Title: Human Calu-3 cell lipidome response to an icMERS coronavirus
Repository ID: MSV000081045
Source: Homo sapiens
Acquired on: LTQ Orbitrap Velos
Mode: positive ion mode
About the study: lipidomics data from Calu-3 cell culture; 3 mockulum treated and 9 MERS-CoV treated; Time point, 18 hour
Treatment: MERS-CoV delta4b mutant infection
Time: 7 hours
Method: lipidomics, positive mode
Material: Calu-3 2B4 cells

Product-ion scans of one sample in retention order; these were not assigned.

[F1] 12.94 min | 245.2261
m=161.087;h=100 m=175.113;h=87 m=147.028;h=75 m=163.101;h=63 m=189.141;h=58 m=133.003;h=49
m=120.987;h=45 m=149.061;h=43 m=217.201;h=36 m=135.005;h=35 m=203.189;h=24 m=119.001;h=18
m=123.134;h=17 m=137.061;h=11

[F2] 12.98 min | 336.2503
m=220.067;h=100 m=318.238;h=63 m=208.049;h=18 m=194.021;h=13 m=234.097;h=9 m=291.233;h=8
m=165.038;h=8 m=319.198;h=7 m=248.171;h=5 m=166.005;h=4 m=222.063;h=4 m=193.085;h=3
m=262.222;h=3 m=220.923;h=3

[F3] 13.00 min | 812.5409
m=627.604;h=100 m=207.922;h=20 m=605.664;h=18 m=725.610;h=17 m=714.577;h=7 m=726.762;h=4
m=715.744;h=2

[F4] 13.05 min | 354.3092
m=103.031;h=100 m=318.353;h=63 m=175.079;h=56 m=337.367;h=32 m=336.350;h=21 m=294.181;h=7
m=233.285;h=6 m=319.335;h=6 m=267.074;h=4 m=298.253;h=4 m=282.322;h=3 m=312.204;h=2
m=211.178;h=2

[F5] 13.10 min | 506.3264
m=377.177;h=100 m=376.174;h=67 m=433.239;h=67 m=489.303;h=19 m=432.238;h=18 m=128.953;h=16
m=375.171;h=11 m=164.920;h=10 m=320.111;h=8 m=321.114;h=6 m=157.870;h=4 m=189.128;h=3
m=162.931;h=3 m=335.731;h=3

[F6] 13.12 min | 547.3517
m=164.920;h=100 m=206.976;h=41 m=362.275;h=32 m=510.991;h=31 m=426.119;h=30 m=159.865;h=30
m=128.844;h=29 m=461.231;h=26 m=295.290;h=26 m=391.353;h=26 m=100.971;h=25 m=136.102;h=24

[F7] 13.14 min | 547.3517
m=529.392;h=100 m=487.216;h=86 m=538.488;h=58 m=530.435;h=49 m=249.882;h=24 m=465.244;h=17
m=503.287;h=15 m=489.092;h=12 m=488.185;h=12 m=463.082;h=10 m=362.320;h=10 m=474.926;h=9
m=393.293;h=9 m=445.443;h=8

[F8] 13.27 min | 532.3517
m=487.304;h=100 m=431.216;h=25 m=515.442;h=15

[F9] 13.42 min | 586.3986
m=569.379;h=100 m=419.335;h=20 m=475.285;h=13 m=134.972;h=5 m=568.544;h=5 m=551.287;h=4
m=327.142;h=3 m=265.097;h=3 m=191.060;h=2

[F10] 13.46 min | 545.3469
m=527.325;h=100 m=528.247;h=45 m=509.276;h=31 m=446.833;h=19 m=459.140;h=18 m=512.385;h=17
m=526.455;h=16 m=487.292;h=16 m=266.127;h=14 m=463.228;h=14 m=510.425;h=14 m=484.263;h=13
m=263.211;h=13 m=363.008;h=12

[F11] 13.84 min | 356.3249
m=318.238;h=100 m=253.805;h=61 m=335.962;h=59 m=121.154;h=58 m=163.850;h=57 m=160.935;h=57
m=138.934;h=55 m=279.219;h=55 m=336.975;h=52

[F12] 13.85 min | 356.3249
m=338.254;h=100 m=339.338;h=44 m=318.367;h=42 m=320.261;h=38 m=313.147;h=24 m=296.231;h=23
m=284.170;h=21 m=298.169;h=12 m=267.084;h=11 m=300.230;h=10 m=234.130;h=8 m=168.099;h=8
m=271.006;h=8 m=347.257;h=7

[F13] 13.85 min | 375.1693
m=319.108;h=100 m=375.171;h=57 m=263.046;h=46

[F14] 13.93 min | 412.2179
m=356.215;h=100 m=355.232;h=38 m=369.270;h=15 m=313.171;h=10 m=357.144;h=6 m=394.454;h=5
m=352.315;h=3 m=395.489;h=2

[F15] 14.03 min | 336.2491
m=318.253;h=100 m=206.100;h=39 m=194.076;h=33 m=291.212;h=21 m=165.037;h=20 m=180.036;h=15
m=166.047;h=14 m=319.303;h=12 m=182.120;h=10 m=151.033;h=10 m=164.081;h=10 m=220.161;h=6
m=80.977;h=4 m=208.182;h=4

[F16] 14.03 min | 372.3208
m=196.039;h=100 m=195.035;h=86 m=283.262;h=68 m=116.968;h=61 m=313.236;h=43 m=128.953;h=38
m=316.164;h=23 m=144.102;h=23 m=255.236;h=20 m=314.235;h=18 m=268.948;h=16 m=167.842;h=14
m=202.926;h=14 m=243.982;h=13

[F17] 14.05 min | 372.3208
m=313.295;h=100 m=354.365;h=68 m=355.254;h=49 m=85.059;h=23 m=283.332;h=22 m=330.155;h=21
m=211.264;h=17 m=329.208;h=14 m=314.253;h=12 m=356.127;h=12 m=315.241;h=11 m=259.228;h=11
m=291.029;h=8 m=327.189;h=8

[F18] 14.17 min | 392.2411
m=308.186;h=100 m=307.183;h=67 m=392.244;h=50 m=306.180;h=21 m=376.845;h=2 m=150.818;h=2

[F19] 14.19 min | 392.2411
m=374.299;h=100 m=308.200;h=90 m=307.206;h=68 m=290.224;h=22 m=306.200;h=19 m=309.204;h=10
m=289.224;h=7 m=364.316;h=5 m=363.339;h=3 m=223.135;h=3 m=224.094;h=2

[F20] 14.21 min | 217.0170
m=157.081;h=100 m=173.092;h=67 m=199.061;h=54 m=155.063;h=54 m=175.791;h=48 m=158.031;h=27
m=115.072;h=13 m=189.141;h=10 m=200.170;h=8 m=147.096;h=6 m=160.938;h=6 m=123.145;h=6
m=133.089;h=6 m=110.997;h=5

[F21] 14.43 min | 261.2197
m=243.183;h=100 m=163.092;h=19 m=149.091;h=17 m=191.084;h=14 m=177.158;h=14 m=135.045;h=9
m=175.045;h=7 m=187.066;h=7 m=201.007;h=6 m=233.231;h=6 m=159.034;h=5 m=160.992;h=5
m=147.063;h=4 m=173.154;h=4

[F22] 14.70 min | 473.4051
m=455.236;h=100 m=456.313;h=68 m=248.193;h=29 m=388.180;h=29 m=417.458;h=27 m=437.472;h=25
m=431.316;h=25 m=429.219;h=23 m=415.457;h=19 m=361.296;h=18 m=413.110;h=17 m=452.387;h=17
m=414.359;h=16 m=389.045;h=16

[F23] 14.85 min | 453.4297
m=227.170;h=100 m=435.290;h=58 m=226.161;h=57 m=228.230;h=43 m=436.267;h=30 m=371.192;h=19
m=393.283;h=18 m=395.240;h=17 m=312.311;h=11 m=259.120;h=9 m=417.453;h=8 m=368.819;h=7
m=372.188;h=7 m=379.224;h=6

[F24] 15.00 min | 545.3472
m=527.320;h=100 m=528.444;h=36 m=485.327;h=32 m=461.074;h=32 m=487.383;h=26 m=266.173;h=17
m=459.660;h=17 m=284.014;h=17 m=318.128;h=15 m=483.434;h=14 m=320.963;h=14 m=458.351;h=14
m=486.375;h=12 m=502.092;h=11

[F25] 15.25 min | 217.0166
m=173.013;h=100 m=199.071;h=86 m=156.953;h=77 m=154.983;h=73 m=175.035;h=29 m=175.871;h=25
m=157.928;h=13 m=189.196;h=9 m=133.066;h=8 m=85.110;h=8 m=148.893;h=7 m=147.032;h=7
m=115.054;h=7 m=143.011;h=5

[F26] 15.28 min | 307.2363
m=290.210;h=100 m=307.240;h=52 m=208.133;h=9 m=229.100;h=6 m=262.216;h=5 m=272.200;h=5
m=292.123;h=3 m=289.233;h=3 m=215.085;h=2

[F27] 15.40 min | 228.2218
m=211.187;h=100 m=193.146;h=37 m=210.174;h=14 m=191.101;h=9 m=166.069;h=5 m=137.058;h=2

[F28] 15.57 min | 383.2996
m=365.252;h=100 m=325.316;h=39 m=261.132;h=28 m=323.189;h=21 m=327.221;h=14 m=251.282;h=13
m=137.056;h=13 m=271.164;h=12 m=337.324;h=11 m=341.158;h=10 m=263.145;h=9 m=243.263;h=8
m=366.168;h=8 m=253.181;h=8

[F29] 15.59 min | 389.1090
m=371.307;h=100 m=372.346;h=41 m=255.298;h=18 m=304.232;h=14 m=345.196;h=13 m=331.187;h=13
m=279.240;h=10 m=329.199;h=10 m=333.273;h=9 m=361.343;h=9 m=269.293;h=9 m=295.311;h=8
m=177.127;h=7 m=151.117;h=7

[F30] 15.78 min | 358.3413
m=320.255;h=100 m=322.262;h=6 m=288.006;h=4 m=128.952;h=3 m=286.006;h=2

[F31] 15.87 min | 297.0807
m=281.044;h=100 m=279.224;h=73 m=280.230;h=55 m=219.079;h=18 m=262.246;h=11 m=234.260;h=7
m=261.227;h=7 m=278.231;h=4 m=244.276;h=3 m=233.242;h=3 m=156.073;h=3 m=251.197;h=3
m=167.089;h=3 m=181.047;h=2

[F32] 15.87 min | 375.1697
m=263.046;h=100 m=319.108;h=92 m=375.171;h=23 m=291.193;h=9

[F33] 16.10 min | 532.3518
m=375.171;h=100 m=431.233;h=85 m=487.296;h=33 m=532.349;h=5 m=319.108;h=4

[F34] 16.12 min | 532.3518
m=487.338;h=100 m=431.276;h=27

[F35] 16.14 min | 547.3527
m=530.469;h=100 m=487.305;h=84 m=529.383;h=37 m=486.682;h=10 m=488.285;h=7 m=528.500;h=2

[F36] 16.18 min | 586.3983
m=487.371;h=100 m=526.333;h=87 m=568.503;h=41 m=431.366;h=27 m=569.431;h=19 m=530.451;h=11
m=545.348;h=10 m=525.464;h=10 m=544.365;h=9 m=547.265;h=9 m=527.451;h=8 m=432.364;h=5
m=392.371;h=5 m=531.249;h=5

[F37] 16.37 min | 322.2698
m=304.099;h=100 m=305.255;h=91 m=286.291;h=15 m=287.236;h=13 m=262.279;h=6 m=205.144;h=6
m=203.059;h=6 m=156.109;h=5 m=263.185;h=5 m=277.045;h=5 m=182.064;h=5 m=137.073;h=5
m=313.871;h=4 m=264.079;h=4

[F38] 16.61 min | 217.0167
m=157.025;h=100 m=199.042;h=61 m=154.993;h=54 m=173.141;h=35 m=176.060;h=31 m=161.099;h=23
m=147.054;h=16 m=133.056;h=14 m=121.020;h=14 m=129.013;h=12 m=119.080;h=11 m=135.116;h=8
m=158.027;h=8 m=110.846;h=8

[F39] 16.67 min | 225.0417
m=209.028;h=100 m=184.888;h=15 m=211.008;h=12 m=166.956;h=10 m=151.123;h=5 m=182.154;h=4
m=168.137;h=4 m=208.168;h=3 m=105.033;h=3 m=165.055;h=3 m=207.173;h=3 m=207.149;h=3
m=207.185;h=2 m=165.099;h=2

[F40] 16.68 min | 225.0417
m=208.952;h=100 m=207.031;h=37 m=208.058;h=13 m=210.972;h=8 m=165.066;h=6 m=189.108;h=5
m=182.114;h=5 m=183.109;h=4 m=122.995;h=4 m=179.104;h=3 m=190.121;h=3 m=151.030;h=3
m=183.994;h=3 m=167.126;h=2

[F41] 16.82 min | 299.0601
m=281.230;h=100 m=282.204;h=41 m=264.226;h=33 m=280.216;h=30 m=263.184;h=19 m=246.187;h=9
m=245.188;h=4 m=283.062;h=4 m=199.175;h=2 m=179.213;h=2 m=211.175;h=2

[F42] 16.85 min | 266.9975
m=224.978;h=100 m=223.978;h=31 m=95.085;h=6 m=169.085;h=5 m=109.101;h=4 m=98.984;h=3
m=123.117;h=3 m=123.080;h=3 m=121.100;h=3 m=97.101;h=2 m=237.921;h=2 m=109.064;h=2

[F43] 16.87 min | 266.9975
m=249.230;h=100 m=231.202;h=19 m=211.220;h=18 m=123.015;h=18 m=169.124;h=18 m=203.186;h=11
m=209.155;h=10 m=109.075;h=10 m=207.208;h=9 m=113.063;h=7 m=165.197;h=7 m=193.162;h=7
m=179.163;h=7 m=137.122;h=7

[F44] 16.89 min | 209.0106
m=191.121;h=100 m=149.062;h=13 m=109.096;h=12 m=167.068;h=7 m=163.096;h=6 m=125.023;h=5
m=168.011;h=5 m=137.140;h=5 m=153.046;h=5 m=111.068;h=5 m=99.067;h=4 m=80.981;h=4
m=123.121;h=3 m=95.093;h=3

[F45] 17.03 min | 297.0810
m=281.008;h=100 m=279.270;h=79 m=280.299;h=34 m=261.165;h=17 m=262.233;h=13 m=219.152;h=10
m=193.073;h=8 m=251.221;h=6 m=151.108;h=6 m=177.209;h=4 m=233.217;h=4 m=181.148;h=4
m=191.232;h=4 m=237.241;h=3

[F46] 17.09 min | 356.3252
m=339.317;h=100 m=301.210;h=41 m=321.269;h=39 m=340.265;h=36 m=297.165;h=33 m=341.259;h=29
m=265.243;h=27 m=269.265;h=19 m=199.179;h=15 m=254.155;h=13 m=225.124;h=13 m=298.068;h=13
m=213.233;h=12 m=251.072;h=11

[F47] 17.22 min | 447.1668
m=335.113;h=100 m=391.182;h=91 m=279.101;h=22 m=289.150;h=15 m=431.203;h=15 m=259.083;h=15
m=271.233;h=14 m=141.056;h=13 m=429.315;h=12 m=223.032;h=11 m=307.232;h=11 m=215.035;h=11
m=430.280;h=8 m=241.061;h=7

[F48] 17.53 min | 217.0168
m=161.056;h=100 m=147.033;h=73 m=157.019;h=70 m=155.014;h=60 m=175.150;h=55 m=133.006;h=51
m=199.046;h=50 m=173.038;h=46 m=120.980;h=43 m=135.018;h=42 m=189.099;h=29 m=175.979;h=27
m=123.114;h=19 m=119.002;h=18

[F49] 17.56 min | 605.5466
m=605.553;h=100 m=588.461;h=34 m=265.170;h=25 m=587.448;h=20 m=267.221;h=10 m=531.561;h=6
m=247.161;h=6 m=321.262;h=4 m=545.407;h=4 m=570.390;h=3 m=547.283;h=3 m=266.248;h=3
m=589.494;h=3 m=520.990;h=3

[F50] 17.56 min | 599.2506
m=184.073;h=100 m=543.189;h=93 m=313.119;h=48 m=599.252;h=30 m=185.076;h=23 m=487.129;h=16
m=369.182;h=10 m=283.109;h=7 m=128.953;h=6 m=181.026;h=4 m=498.439;h=3 m=227.046;h=3
m=287.689;h=3 m=414.890;h=3

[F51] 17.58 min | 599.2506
m=543.225;h=100 m=183.973;h=20 m=581.350;h=15 m=582.454;h=11 m=544.220;h=6 m=185.023;h=5
m=514.201;h=4 m=590.805;h=4 m=563.634;h=4 m=487.372;h=3 m=539.402;h=3 m=553.492;h=2
m=369.364;h=2

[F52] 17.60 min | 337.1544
m=337.155;h=100 m=319.260;h=5 m=109.101;h=3 m=135.081;h=3 m=265.296;h=3 m=316.721;h=2
m=117.998;h=2 m=334.897;h=2 m=137.856;h=2 m=138.920;h=2 m=134.019;h=2

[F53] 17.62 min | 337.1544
m=319.275;h=100 m=301.336;h=12 m=277.241;h=12 m=291.287;h=10 m=279.268;h=10 m=320.301;h=8
m=295.231;h=7 m=81.024;h=6 m=136.979;h=5 m=328.974;h=4 m=249.209;h=4 m=239.282;h=4
m=125.027;h=3 m=309.327;h=3

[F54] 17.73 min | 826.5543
m=627.556;h=100 m=725.519;h=16 m=221.892;h=11 m=605.711;h=4 m=641.636;h=4 m=808.577;h=3
m=728.744;h=2 m=645.577;h=2

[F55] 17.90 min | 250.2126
m=232.105;h=100 m=233.218;h=58 m=208.228;h=24 m=215.197;h=17 m=180.041;h=17 m=134.966;h=16
m=176.882;h=15 m=190.061;h=12 m=163.097;h=11 m=194.205;h=10 m=136.022;h=9 m=166.175;h=9
m=231.178;h=9 m=164.842;h=8

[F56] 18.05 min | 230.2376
m=230.238;h=100 m=229.235;h=23 m=230.140;h=11 m=230.181;h=1 m=230.199;h=1 m=230.116;h=1

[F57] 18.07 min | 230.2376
m=212.111;h=100 m=170.125;h=83 m=188.067;h=43 m=171.963;h=39 m=213.138;h=29 m=189.164;h=24
m=149.145;h=22 m=203.086;h=17 m=128.939;h=16 m=104.072;h=16 m=200.160;h=15 m=131.093;h=13
m=186.181;h=12 m=187.095;h=11

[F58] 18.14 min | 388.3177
m=371.227;h=100 m=370.349;h=31 m=233.288;h=10 m=328.120;h=9 m=352.245;h=7 m=303.147;h=7
m=331.056;h=7 m=301.347;h=6 m=339.276;h=5 m=269.276;h=5 m=343.368;h=5 m=314.201;h=4
m=128.896;h=4 m=363.013;h=4

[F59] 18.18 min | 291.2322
m=273.229;h=100 m=255.224;h=18 m=245.253;h=13 m=147.066;h=6 m=167.123;h=4 m=109.148;h=4
m=235.212;h=3 m=163.138;h=3 m=95.081;h=3 m=195.124;h=2 m=274.258;h=2 m=151.065;h=2
m=153.128;h=2 m=181.197;h=2

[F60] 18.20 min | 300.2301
m=282.232;h=100 m=228.211;h=70 m=227.121;h=46 m=283.235;h=16 m=281.217;h=11 m=264.245;h=10
m=265.236;h=7 m=240.191;h=7 m=246.121;h=6 m=245.290;h=4 m=215.060;h=4 m=257.911;h=3
m=190.177;h=3 m=239.176;h=3

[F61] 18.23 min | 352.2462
m=334.283;h=100 m=335.371;h=64 m=194.070;h=52 m=306.342;h=35 m=210.217;h=33 m=193.125;h=27
m=165.052;h=23 m=317.327;h=15 m=350.327;h=14 m=292.190;h=10 m=164.151;h=10 m=270.209;h=8
m=278.287;h=8 m=192.113;h=7

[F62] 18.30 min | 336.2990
m=318.358;h=100 m=251.038;h=15 m=276.179;h=15 m=294.105;h=12 m=308.332;h=12 m=249.142;h=11
m=280.261;h=8 m=253.146;h=8 m=226.183;h=8 m=278.122;h=8 m=180.217;h=8 m=268.117;h=7
m=275.332;h=7 m=295.168;h=6

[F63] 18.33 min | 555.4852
m=278.239;h=100 m=415.330;h=87 m=538.402;h=23 m=261.179;h=22 m=243.185;h=16 m=546.957;h=13
m=537.350;h=9 m=497.277;h=8 m=495.452;h=7 m=470.055;h=6 m=328.289;h=6 m=512.354;h=4
m=327.304;h=3 m=208.120;h=3

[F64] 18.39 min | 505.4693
m=278.265;h=100 m=487.399;h=44 m=488.328;h=44 m=364.325;h=35 m=261.261;h=24 m=243.172;h=15
m=447.264;h=10 m=445.322;h=9 m=449.299;h=8 m=177.099;h=7 m=459.459;h=6 m=363.358;h=6
m=424.321;h=5 m=417.292;h=5

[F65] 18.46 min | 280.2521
m=263.243;h=100 m=245.216;h=40 m=262.258;h=13 m=244.258;h=5 m=179.148;h=3 m=243.236;h=3
m=164.116;h=3 m=224.221;h=3 m=165.084;h=3 m=178.135;h=3 m=184.155;h=2 m=198.143;h=2

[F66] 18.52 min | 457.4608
m=229.190;h=100 m=230.187;h=56 m=228.195;h=55 m=439.291;h=2

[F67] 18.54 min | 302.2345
m=285.216;h=100 m=267.240;h=18 m=284.215;h=14 m=201.155;h=4 m=243.182;h=4 m=218.233;h=2
m=242.105;h=2 m=220.255;h=2

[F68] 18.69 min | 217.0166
m=172.998;h=100 m=161.178;h=88 m=199.053;h=87 m=147.099;h=82 m=154.949;h=79 m=157.026;h=71
m=175.168;h=66 m=133.075;h=62 m=135.016;h=37 m=189.143;h=22 m=118.964;h=20 m=121.062;h=19
m=128.940;h=17 m=175.977;h=16

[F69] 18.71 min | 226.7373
m=209.150;h=100 m=191.117;h=47 m=210.149;h=13 m=192.110;h=7 m=208.114;h=4 m=128.080;h=4
m=167.096;h=4 m=142.151;h=3 m=135.026;h=3 m=170.084;h=3 m=156.129;h=3 m=108.990;h=3
m=124.973;h=2 m=149.082;h=2

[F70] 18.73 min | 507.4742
m=489.339;h=100 m=490.433;h=52 m=393.688;h=40 m=422.238;h=36 m=280.210;h=24 m=423.161;h=16
m=447.257;h=16 m=426.186;h=12 m=445.251;h=11 m=448.210;h=11 m=279.236;h=11 m=425.365;h=9
m=449.367;h=9 m=450.283;h=9

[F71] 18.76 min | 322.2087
m=322.207;h=100 m=304.268;h=56 m=305.252;h=26 m=303.362;h=12 m=262.240;h=11 m=263.192;h=10
m=287.265;h=8 m=266.204;h=7 m=221.232;h=7 m=155.197;h=5 m=280.215;h=5 m=123.074;h=5
m=210.140;h=4 m=180.141;h=3

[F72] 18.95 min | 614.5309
m=502.434;h=100 m=475.418;h=29 m=460.439;h=12 m=501.498;h=11 m=503.404;h=5 m=140.022;h=4
m=599.565;h=3 m=363.353;h=2 m=542.530;h=2 m=597.567;h=2

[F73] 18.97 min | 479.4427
m=251.191;h=100 m=252.192;h=72 m=250.248;h=56 m=420.324;h=53 m=461.412;h=37 m=419.373;h=33
m=421.370;h=16 m=462.414;h=12 m=391.422;h=7 m=417.374;h=5 m=467.954;h=5 m=437.303;h=4
m=422.341;h=4 m=443.505;h=4

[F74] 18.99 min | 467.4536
m=240.218;h=100 m=228.202;h=53 m=449.405;h=44 m=353.281;h=16 m=450.404;h=13 m=407.344;h=12
m=431.447;h=9 m=459.086;h=9 m=451.402;h=7 m=322.298;h=5 m=408.340;h=5 m=432.356;h=4
m=335.306;h=3 m=393.328;h=3

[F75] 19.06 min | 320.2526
m=303.194;h=100 m=302.292;h=100 m=320.250;h=57 m=285.244;h=30 m=260.164;h=20 m=152.122;h=18
m=151.033;h=17 m=239.006;h=13 m=263.179;h=13 m=222.189;h=12 m=260.917;h=11 m=149.121;h=10
m=234.976;h=10 m=179.090;h=9

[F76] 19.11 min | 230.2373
m=101.962;h=100 m=212.242;h=93 m=213.205;h=86 m=103.118;h=81 m=146.141;h=64 m=89.027;h=58
m=226.130;h=49 m=104.084;h=38 m=131.143;h=33 m=188.125;h=30 m=105.137;h=23 m=192.063;h=18
m=82.998;h=13 m=170.134;h=13

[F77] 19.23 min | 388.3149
m=388.318;h=100 m=300.228;h=41 m=111.922;h=37 m=133.086;h=18 m=129.932;h=11 m=151.128;h=9
m=358.089;h=9 m=155.945;h=9 m=154.969;h=8

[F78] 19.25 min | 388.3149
m=371.218;h=100 m=370.440;h=35 m=328.157;h=16 m=346.793;h=10 m=342.201;h=8 m=344.345;h=7
m=235.179;h=6 m=332.126;h=6 m=329.046;h=6 m=236.047;h=5 m=356.290;h=5 m=300.330;h=5
m=343.341;h=5 m=345.257;h=4

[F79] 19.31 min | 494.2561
m=300.280;h=100 m=476.407;h=100 m=434.290;h=44 m=477.459;h=38 m=435.249;h=28 m=267.080;h=21
m=409.149;h=17 m=431.351;h=17 m=458.513;h=15 m=437.242;h=14 m=217.008;h=12 m=452.059;h=11
m=353.294;h=10 m=448.482;h=9

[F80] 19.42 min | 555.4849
m=497.368;h=100 m=278.271;h=74 m=415.382;h=36 m=537.520;h=34 m=538.460;h=29 m=547.093;h=25
m=495.360;h=17 m=261.216;h=16 m=327.213;h=15 m=539.510;h=10 m=498.509;h=8 m=496.422;h=7
m=481.346;h=7 m=511.255;h=7

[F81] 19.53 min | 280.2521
m=263.273;h=100 m=245.284;h=41 m=262.283;h=11 m=165.166;h=4 m=243.221;h=3 m=179.231;h=3
m=224.210;h=2 m=206.155;h=2 m=184.161;h=2 m=178.221;h=2

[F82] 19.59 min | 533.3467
m=515.404;h=100 m=392.320;h=84 m=516.420;h=40 m=524.787;h=32 m=473.397;h=28 m=487.043;h=19
m=525.470;h=17 m=475.251;h=15 m=451.100;h=14 m=417.402;h=11 m=441.399;h=10 m=445.370;h=9
m=474.332;h=9 m=448.161;h=9

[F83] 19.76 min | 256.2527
m=238.176;h=100 m=220.178;h=60 m=239.192;h=34 m=221.180;h=18 m=237.229;h=5 m=219.229;h=4
m=150.062;h=4 m=171.122;h=3 m=164.105;h=3 m=157.121;h=3 m=128.152;h=3 m=196.177;h=3
m=143.018;h=3 m=199.139;h=3

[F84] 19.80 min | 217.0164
m=199.119;h=100 m=156.970;h=87 m=155.035;h=69 m=173.025;h=57 m=161.116;h=28 m=147.140;h=22
m=119.098;h=22 m=175.896;h=18 m=175.042;h=17 m=189.098;h=12 m=135.016;h=8 m=121.013;h=6
m=133.048;h=6 m=113.928;h=5

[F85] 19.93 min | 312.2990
m=284.343;h=100 m=294.201;h=76 m=295.176;h=24 m=276.243;h=16 m=270.128;h=13 m=152.155;h=10
m=192.113;h=9 m=277.219;h=8 m=239.192;h=8 m=252.190;h=8 m=151.135;h=7 m=186.102;h=7
m=95.095;h=7 m=253.104;h=7

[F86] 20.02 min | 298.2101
m=280.216;h=100 m=281.283;h=31 m=298.209;h=25 m=263.230;h=13 m=253.206;h=7 m=262.193;h=6
m=245.252;h=5 m=256.056;h=4 m=139.046;h=4 m=239.242;h=3 m=238.118;h=2 m=163.042;h=2
m=171.157;h=2

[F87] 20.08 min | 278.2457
m=261.221;h=100 m=243.210;h=37 m=123.116;h=11 m=109.101;h=10 m=137.132;h=9 m=135.116;h=9
m=95.085;h=8 m=163.148;h=7 m=173.132;h=5 m=149.132;h=5 m=121.102;h=5 m=233.226;h=4
m=147.118;h=4 m=219.212;h=4

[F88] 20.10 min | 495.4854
m=184.073;h=100 m=242.944;h=59 m=104.107;h=43 m=478.327;h=8 m=203.138;h=7 m=242.247;h=6
m=364.019;h=5 m=243.941;h=5 m=460.208;h=4 m=243.249;h=3 m=313.272;h=3 m=128.953;h=3
m=258.109;h=3 m=241.943;h=3

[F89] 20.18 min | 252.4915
m=235.178;h=100 m=217.199;h=34 m=193.067;h=18 m=234.181;h=18 m=211.045;h=15 m=195.087;h=14
m=123.081;h=7 m=236.140;h=6 m=218.212;h=6 m=192.229;h=6 m=207.203;h=5 m=224.154;h=4
m=137.117;h=4 m=196.249;h=4

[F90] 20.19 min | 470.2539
m=217.017;h=100 m=351.755;h=19 m=276.106;h=19 m=273.089;h=17 m=148.812;h=16 m=183.227;h=16
m=426.147;h=16 m=111.988;h=16 m=253.003;h=15 m=388.075;h=15 m=154.086;h=13

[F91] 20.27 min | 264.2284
m=246.249;h=100 m=245.225;h=88 m=175.130;h=29 m=149.104;h=27 m=135.028;h=23 m=123.010;h=18
m=180.189;h=14 m=166.177;h=14 m=189.144;h=13 m=136.953;h=12 m=109.114;h=12 m=176.189;h=11
m=247.163;h=10 m=165.161;h=9
